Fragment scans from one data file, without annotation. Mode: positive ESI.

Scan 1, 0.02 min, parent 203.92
```text
69.86|17%
73.82|12%
85.87|47%
88.05|6%
108.15|8%
112.77|11%
125.84|10%
128.95|10%
131.89|22%
142.93|66%
143.89|13%
145.09|8%
157.07|32%
157.85|10%
161.05|10%
175.32|17%
181.93|6%
183.07|10%
184.92|100%
185.87|46%
186.94|22%
194.09|6%
```

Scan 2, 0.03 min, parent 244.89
```text
85.84|15%
111.92|10%
119.91|14%
128.88|6%
130.02|4%
146.88|49%
147.90|12%
176.01|5%
181.00|28%
184.96|6%
198.00|7%
199.01|5%
199.93|5%
216.02|3%
217.02|37%
226.09|51%
226.99|100%
228.03|14%
228.92|12%
229.95|15%
235.39|11%
236.25|4%
```

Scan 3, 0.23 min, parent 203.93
```text
69.89|12%
73.98|22%
84.16|3%
84.97|5%
85.91|25%
112.85|35%
125.96|7%
129.03|5%
130.11|6%
131.84|13%
134.65|9%
138.04|11%
142.97|76%
144.06|8%
157.06|6%
158.80|17%
160.98|4%
167.06|7%
174.91|11%
185.09|100%
185.91|53%
187.02|44%
```

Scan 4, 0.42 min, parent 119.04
```text
57.81|15%
58.81|12%
71.86|100%
72.87|7%
99.90|5%
```

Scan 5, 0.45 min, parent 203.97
```text
70.00|6%
73.85|54%
75.06|3%
85.92|11%
112.91|22%
128.97|7%
132.00|11%
134.91|7%
143.00|42%
144.03|10%
156.75|6%
158.10|6%
159.89|9%
160.99|5%
162.04|5%
175.18|3%
175.88|10%
184.98|100%
186.00|61%
186.88|13%
193.57|6%
194.64|11%
```

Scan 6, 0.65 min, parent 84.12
```text
54.84|100%
55.88|16%
56.86|5%
63.03|10%
66.99|11%
71.62|73%
72.40|8%
74.92|8%
80.37|18%
80.95|58%
```

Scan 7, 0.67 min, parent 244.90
```text
85.87|9%
112.04|7%
119.94|20%
128.88|6%
129.98|5%
146.92|45%
147.93|7%
175.94|12%
181.02|22%
185.07|9%
198.02|15%
199.00|7%
199.96|4%
216.11|6%
217.06|49%
226.12|87%
227.06|100%
228.06|13%
228.96|14%
229.96|28%
235.09|4%
235.83|6%
```

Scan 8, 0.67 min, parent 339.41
```text
122.95|3%
128.00|3%
141.99|4%
149.00|3%
156.02|4%
162.95|4%
170.04|4%
177.08|3%
184.07|5%
198.12|5%
205.15|2%
212.17|5%
219.29|2%
226.15|6%
240.19|7%
254.19|7%
268.20|6%
282.20|5%
303.27|47%
304.30|15%
321.25|100%
322.28|31%
```

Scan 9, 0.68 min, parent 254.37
```text
108.90|6%
111.02|16%
113.02|4%
113.99|7%
125.05|9%
129.19|7%
134.86|5%
139.20|7%
142.09|19%
143.53|4%
144.03|11%
149.26|4%
156.09|5%
163.30|9%
184.19|5%
184.99|5%
198.12|23%
216.24|9%
219.14|92%
220.12|11%
237.13|100%
238.33|14%
```

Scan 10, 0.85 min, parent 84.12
```text
54.91|41%
55.91|3%
56.92|56%
62.85|43%
71.89|100%
72.41|15%
74.90|27%
80.84|66%
83.78|25%
```

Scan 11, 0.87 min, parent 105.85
```text
58.00|4%
59.87|100%
77.97|7%
78.86|3%
84.65|8%
85.32|2%
86.91|19%
87.94|37%
91.77|4%
93.52|23%
94.43|23%
95.76|5%
96.89|6%
```

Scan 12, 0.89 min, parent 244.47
```text
85.81|7%
111.91|5%
119.95|21%
129.02|7%
146.92|28%
175.91|10%
176.97|5%
181.01|24%
184.97|7%
198.00|10%
199.02|7%
200.11|7%
209.03|6%
214.99|9%
216.02|5%
217.01|38%
225.13|19%
226.14|100%
227.02|80%
227.94|9%
228.93|20%
229.99|17%
```

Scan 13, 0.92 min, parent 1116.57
```text
527.96|5%
611.14|5%
691.59|5%
862.31|5%
911.49|4%
912.41|5%
949.74|8%
1014.50|9%
1056.53|12%
1057.53|24%
1058.22|4%
1067.22|10%
1071.05|8%
1073.82|8%
1076.37|9%
1083.05|100%
1083.76|35%
1093.50|24%
1094.50|9%
1097.46|12%
1098.04|4%
1099.32|8%
```

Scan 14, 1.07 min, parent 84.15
```text
54.93|87%
55.93|45%
56.87|5%
62.94|39%
71.83|100%
72.37|16%
80.70|70%
```

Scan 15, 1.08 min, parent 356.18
```text
130.03|11%
147.13|22%
164.93|30%
209.04|11%
225.98|20%
267.11|33%
285.00|68%
287.01|33%
288.06|19%
288.90|30%
295.11|11%
295.93|16%
297.09|12%
307.18|15%
309.23|10%
311.10|18%
327.21|11%
329.08|11%
337.13|100%
338.14|58%
339.03|47%
346.13|13%
```

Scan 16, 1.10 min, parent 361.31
```text
162.93|6%
180.99|17%
190.95|5%
214.03|27%
229.92|4%
241.14|4%
245.12|28%
249.16|5%
254.38|4%
264.16|3%
270.74|16%
292.98|5%
300.81|22%
314.15|4%
314.91|4%
322.96|5%
324.94|100%
326.02|21%
337.91|17%
341.94|6%
342.94|19%
344.04|12%
```

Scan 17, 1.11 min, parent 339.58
```text
122.94|3%
127.98|3%
134.99|3%
149.06|4%
156.05|3%
163.05|4%
170.13|5%
177.05|3%
184.12|4%
191.08|3%
198.17|4%
205.15|3%
212.16|6%
226.20|6%
240.20|8%
254.17|6%
268.20|5%
282.27|4%
303.26|50%
304.29|19%
321.23|100%
322.20|39%
```

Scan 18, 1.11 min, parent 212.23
```text
84.99|10%
95.06|6%
110.71|7%
120.91|2%
125.03|8%
128.06|13%
137.01|4%
139.33|7%
141.98|7%
149.11|11%
156.10|11%
176.97|93%
195.05|100%
196.39|4%
```

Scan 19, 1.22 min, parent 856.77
```text
286.97|14%
513.22|11%
514.22|20%
704.95|10%
710.19|16%
765.53|18%
766.47|17%
772.55|12%
787.93|29%
788.79|16%
797.08|15%
798.28|10%
800.05|14%
811.10|40%
813.29|29%
825.26|14%
829.29|12%
833.73|10%
837.21|56%
838.05|100%
838.82|35%
839.43|77%
```

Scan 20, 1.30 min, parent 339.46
```text
108.87|2%
113.97|2%
127.91|3%
135.02|3%
141.95|4%
148.97|4%
156.01|4%
163.03|3%
170.04|3%
177.04|4%
184.05|5%
198.09|5%
212.13|6%
226.15|7%
240.15|8%
254.13|7%
268.20|7%
282.25|5%
303.27|49%
304.31|16%
321.25|100%
322.22|34%
```

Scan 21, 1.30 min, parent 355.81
```text
129.93|19%
147.09|52%
164.88|26%
226.01|16%
242.16|18%
267.02|44%
273.95|11%
284.94|68%
286.91|48%
287.91|28%
288.87|25%
294.96|31%
296.10|30%
309.04|32%
311.15|22%
312.30|17%
313.85|24%
327.97|11%
336.99|100%
338.03|69%
339.08|18%
346.84|11%
```

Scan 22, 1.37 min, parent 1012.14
```text
849.95|10%
898.50|10%
921.88|11%
937.68|9%
946.41|18%
950.74|28%
951.27|16%
959.91|12%
966.02|37%
967.62|55%
970.14|12%
971.78|18%
981.46|17%
984.46|27%
986.95|12%
987.50|10%
988.17|17%
992.61|74%
993.41|100%
994.22|17%
995.39|53%
996.77|13%
```

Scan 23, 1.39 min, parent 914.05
```text
817.11|13%
820.77|13%
823.47|12%
845.03|23%
846.00|16%
852.55|29%
861.79|22%
864.19|13%
865.49|16%
866.39|14%
866.95|14%
868.06|32%
876.38|21%
880.00|16%
889.60|15%
892.62|15%
894.50|95%
895.49|100%
896.39|77%
897.16|58%
897.70|16%
898.83|17%
```

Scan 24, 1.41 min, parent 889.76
```text
687.24|19%
712.87|11%
769.79|15%
790.94|14%
796.90|12%
828.76|28%
830.18|11%
832.28|12%
841.80|50%
842.51|28%
843.07|25%
844.36|20%
846.58|13%
859.59|10%
860.50|18%
861.36|38%
868.67|10%
870.08|18%
870.77|77%
871.58|100%
872.45|92%
873.52|18%
```

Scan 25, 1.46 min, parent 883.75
```text
747.04|3%
764.11|2%
809.05|2%
811.08|3%
821.18|2%
822.81|3%
835.54|15%
836.70|11%
837.73|3%
840.50|3%
841.35|2%
845.94|3%
849.28|4%
853.51|10%
854.49|7%
859.79|8%
861.26|2%
864.31|9%
865.43|100%
866.50|70%
```

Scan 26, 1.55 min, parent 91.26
```text
60.92|4%
61.73|45%
62.86|7%
67.92|3%
71.84|100%
72.83|20%
78.85|19%
87.84|3%
```

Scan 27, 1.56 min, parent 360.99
```text
156.05|4%
162.84|7%
180.91|13%
214.04|38%
234.57|4%
241.00|7%
245.01|40%
246.04|5%
270.92|15%
275.69|5%
279.16|5%
300.68|20%
315.12|8%
319.96|9%
322.86|10%
324.94|100%
326.16|21%
337.65|5%
338.26|10%
342.00|9%
343.05|25%
350.52|5%
```

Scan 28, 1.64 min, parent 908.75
```text
732.14|19%
798.05|21%
839.27|30%
839.99|52%
840.90|20%
842.87|19%
848.09|24%
851.24|22%
860.91|28%
862.01|44%
862.89|61%
864.35|35%
865.42|31%
867.27|25%
872.23|20%
876.70|48%
878.14|37%
888.99|48%
889.55|65%
890.20|82%
890.75|72%
891.41|100%
```

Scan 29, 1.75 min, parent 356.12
```text
129.08|11%
130.02|17%
147.05|47%
164.89|34%
226.06|33%
239.97|13%
246.03|12%
255.18|11%
266.95|39%
284.97|63%
287.05|54%
287.90|12%
288.88|22%
295.32|13%
296.13|21%
309.21|15%
311.01|17%
326.92|18%
337.05|100%
338.08|100%
339.12|26%
346.78|11%
```

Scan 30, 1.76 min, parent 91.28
```text
57.01|7%
60.82|14%
61.34|4%
61.92|13%
62.89|13%
69.85|15%
71.79|100%
72.82|19%
78.78|20%
82.00|4%
87.95|12%
```

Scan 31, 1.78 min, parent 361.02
```text
145.05|3%
162.86|5%
179.92|3%
181.07|8%
197.99|4%
213.99|14%
226.77|2%
244.91|10%
245.86|2%
270.83|5%
288.91|3%
300.71|18%
322.84|2%
324.28|2%
324.89|100%
325.90|8%
337.86|3%
341.16|3%
342.08|8%
342.96|7%
343.59|2%
351.98|6%
```

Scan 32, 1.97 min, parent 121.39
```text
57.92|8%
58.82|24%
59.94|3%
64.91|3%
72.99|4%
73.95|14%
74.83|32%
78.94|10%
85.03|2%
88.85|24%
92.00|2%
92.89|64%
93.99|3%
99.83|5%
101.89|7%
102.87|100%
103.92|14%
104.93|7%
108.30|5%
109.23|14%
111.81|2%
112.50|3%
```

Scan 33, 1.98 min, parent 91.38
```text
61.00|2%
61.97|17%
62.86|70%
64.95|12%
72.00|100%
72.94|48%
73.92|7%
78.89|21%
87.90|23%
91.46|6%
```

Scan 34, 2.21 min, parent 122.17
```text
58.94|5%
59.99|3%
69.97|6%
73.96|20%
74.78|35%
78.92|12%
79.85|16%
80.99|8%
83.92|3%
88.91|7%
92.97|59%
93.99|8%
94.91|17%
102.85|39%
103.86|100%
104.91|48%
106.01|7%
107.00|4%
109.59|24%
110.48|8%
112.19|8%
113.40|29%
```

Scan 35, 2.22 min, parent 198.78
```text
144.90|3%
154.03|13%
162.89|24%
170.08|3%
179.92|100%
180.90|15%
```

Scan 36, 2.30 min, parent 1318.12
```text
722.82|3%
947.77|6%
1136.91|3%
1137.96|7%
1156.00|4%
1197.55|3%
1205.59|9%
1208.13|9%
1233.27|3%
1253.41|14%
1267.40|9%
1271.27|4%
1285.50|33%
1287.64|3%
1288.77|7%
1290.95|7%
1291.76|100%
1293.91|3%
1299.14|8%
1301.90|32%
1308.64|3%
```

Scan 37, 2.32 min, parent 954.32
```text
610.95|13%
764.14|11%
764.99|15%
797.59|12%
842.23|14%
865.18|17%
879.41|12%
881.64|16%
907.79|28%
908.60|22%
909.35|63%
910.69|48%
913.73|12%
922.69|24%
923.86|11%
927.78|14%
931.57|19%
933.05|65%
934.53|41%
935.34|88%
936.31|100%
937.18|15%
```

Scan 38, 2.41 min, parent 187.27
```text
69.89|4%
81.97|4%
112.81|7%
115.96|5%
126.96|8%
129.96|19%
131.06|5%
139.97|7%
140.88|5%
141.92|7%
144.01|4%
144.97|8%
146.04|13%
155.08|3%
157.92|9%
158.96|6%
167.90|50%
168.93|100%
169.92|14%
174.81|4%
177.02|3%
178.01|3%
```

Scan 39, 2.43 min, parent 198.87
```text
144.89|3%
154.00|15%
162.86|25%
170.04|2%
179.98|100%
180.96|14%
```

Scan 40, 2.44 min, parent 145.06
```text
84.84|32%
98.93|18%
126.96|100%
```

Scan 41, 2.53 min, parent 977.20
```text
633.18|22%
806.01|22%
829.96|16%
884.59|14%
900.40|14%
916.50|47%
929.94|29%
930.61|56%
931.80|47%
932.63|40%
934.74|35%
945.01|38%
946.31|15%
948.43|20%
951.78|15%
952.49|15%
953.17|25%
953.75|53%
957.54|100%
958.35|68%
959.03|53%
960.11|58%
```

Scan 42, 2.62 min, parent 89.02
```text
64.86|3%
69.83|94%
70.81|100%
71.97|70%
76.98|31%
77.96|4%
85.90|21%
86.87|5%
```

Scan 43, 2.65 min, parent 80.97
```text
60.89|30%
69.74|100%
78.75|43%
```

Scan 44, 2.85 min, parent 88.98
```text
64.97|6%
69.90|82%
70.87|100%
71.80|95%
```

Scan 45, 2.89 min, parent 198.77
```text
144.92|3%
151.96|2%
154.02|13%
154.97|2%
162.82|23%
170.01|3%
179.98|100%
180.92|13%
```

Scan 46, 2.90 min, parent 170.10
```text
85.88|12%
123.97|11%
124.96|17%
141.00|23%
142.04|100%
143.32|5%
151.86|8%
152.97|11%
156.02|3%
```

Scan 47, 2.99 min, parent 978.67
```text
636.09|21%
763.13|13%
828.77|16%
864.14|11%
864.95|14%
905.23|12%
916.96|14%
918.16|47%
920.95|19%
921.50|12%
936.60|15%
949.87|13%
952.46|36%
958.99|100%
959.64|69%
960.20|62%
960.81|74%
961.54|25%
962.28|22%
962.96|18%
965.04|13%
966.85|14%
```

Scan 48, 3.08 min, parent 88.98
```text
64.96|9%
69.83|91%
70.80|100%
71.82|42%
```

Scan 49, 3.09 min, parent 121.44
```text
72.93|19%
74.96|8%
78.90|16%
92.32|6%
92.91|100%
93.92|10%
98.89|4%
100.39|4%
101.11|14%
103.02|6%
103.97|6%
105.01|22%
106.89|5%
107.47|3%
108.73|11%
109.71|48%
111.83|3%
112.39|43%
117.72|4%
118.27|5%
118.85|13%
121.36|3%
```

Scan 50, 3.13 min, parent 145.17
```text
84.94|20%
98.86|33%
100.99|21%
101.87|75%
115.84|30%
116.99|97%
127.09|100%
128.18|3%
135.00|22%
145.00|16%
```

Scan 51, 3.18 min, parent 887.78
```text
544.14|14%
545.02|33%
546.18|14%
683.45|14%
697.19|15%
707.09|40%
740.04|16%
767.55|13%
802.91|15%
820.23|26%
826.86|48%
839.46|15%
841.04|92%
841.84|24%
842.36|13%
850.91|12%
863.73|18%
864.81|14%
868.39|100%
869.09|66%
869.89|86%
870.76|58%
```

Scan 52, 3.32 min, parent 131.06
```text
56.80|13%
73.87|100%
74.89|4%
83.84|27%
```

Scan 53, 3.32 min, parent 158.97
```text
56.83|10%
73.92|2%
90.80|32%
101.92|100%
102.91|35%
111.89|7%
112.86|6%
113.86|11%
115.89|7%
116.91|2%
140.91|3%
```

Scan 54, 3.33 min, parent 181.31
```text
111.89|9%
112.84|9%
118.95|11%
119.98|11%
120.92|10%
122.92|22%
124.91|27%
135.02|12%
135.91|25%
136.95|16%
137.89|20%
139.03|10%
139.95|11%
144.88|10%
151.98|14%
152.99|30%
153.99|10%
159.96|16%
161.99|30%
162.96|100%
163.95|28%
164.92|50%
```

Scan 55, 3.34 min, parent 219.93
```text
89.95|94%
100.95|4%
116.84|6%
118.99|15%
119.95|4%
129.93|12%
145.12|7%
148.98|6%
159.09|9%
161.09|6%
163.02|8%
172.98|11%
173.89|4%
176.05|12%
177.03|9%
183.93|7%
189.10|11%
201.02|100%
202.02|70%
203.12|30%
204.21|6%
210.17|5%
```

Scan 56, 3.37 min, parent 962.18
```text
444.64|7%
455.53|9%
468.40|9%
469.46|7%
481.45|10%
485.55|6%
490.70|8%
494.37|7%
495.49|11%
497.70|8%
500.53|16%
507.64|8%
523.51|7%
530.73|7%
888.14|7%
902.33|9%
925.92|8%
942.19|15%
942.93|79%
943.78|81%
944.93|100%
946.01|18%
```

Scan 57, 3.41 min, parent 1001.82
```text
475.46|7%
477.40|7%
487.65|5%
491.53|10%
493.67|4%
494.55|4%
503.51|3%
505.53|6%
519.49|5%
523.73|4%
534.67|4%
547.78|4%
551.23|7%
607.29|13%
663.28|100%
663.86|6%
928.56|5%
959.39|4%
981.93|43%
982.84|59%
983.91|37%
985.19|10%
```

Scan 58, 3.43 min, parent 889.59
```text
378.58|5%
412.68|5%
456.33|5%
460.55|2%
471.32|5%
492.55|2%
497.64|3%
500.45|3%
572.87|5%
617.73|3%
827.00|2%
827.73|3%
841.77|6%
869.93|100%
871.05|54%
871.93|35%
```

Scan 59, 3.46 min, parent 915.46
```text
444.50|3%
475.54|4%
480.59|3%
493.63|5%
501.68|3%
895.81|100%
896.96|48%
897.92|17%
899.11|9%
```

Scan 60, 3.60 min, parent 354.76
```text
110.96|5%
125.07|4%
184.99|3%
212.17|3%
225.16|4%
239.18|3%
240.24|3%
241.20|4%
253.22|4%
254.21|3%
267.17|3%
281.07|3%
285.01|3%
301.30|6%
302.37|5%
319.28|29%
320.28|26%
335.26|6%
336.30|100%
337.24|79%
338.20|47%
355.10|4%
```

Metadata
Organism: Streptomyces roseosporus
MS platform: LTQ FT
Material: colony on agar
Time: day 3
Treatment: actinobacterial signaling metabolite (HYM)
Extract: polar
Method: nanoDESI-MS, LTQ FT
Medium: agar medium
Study: Streptomyces roseosporus vs. bacterial signaling metabolite
Accession: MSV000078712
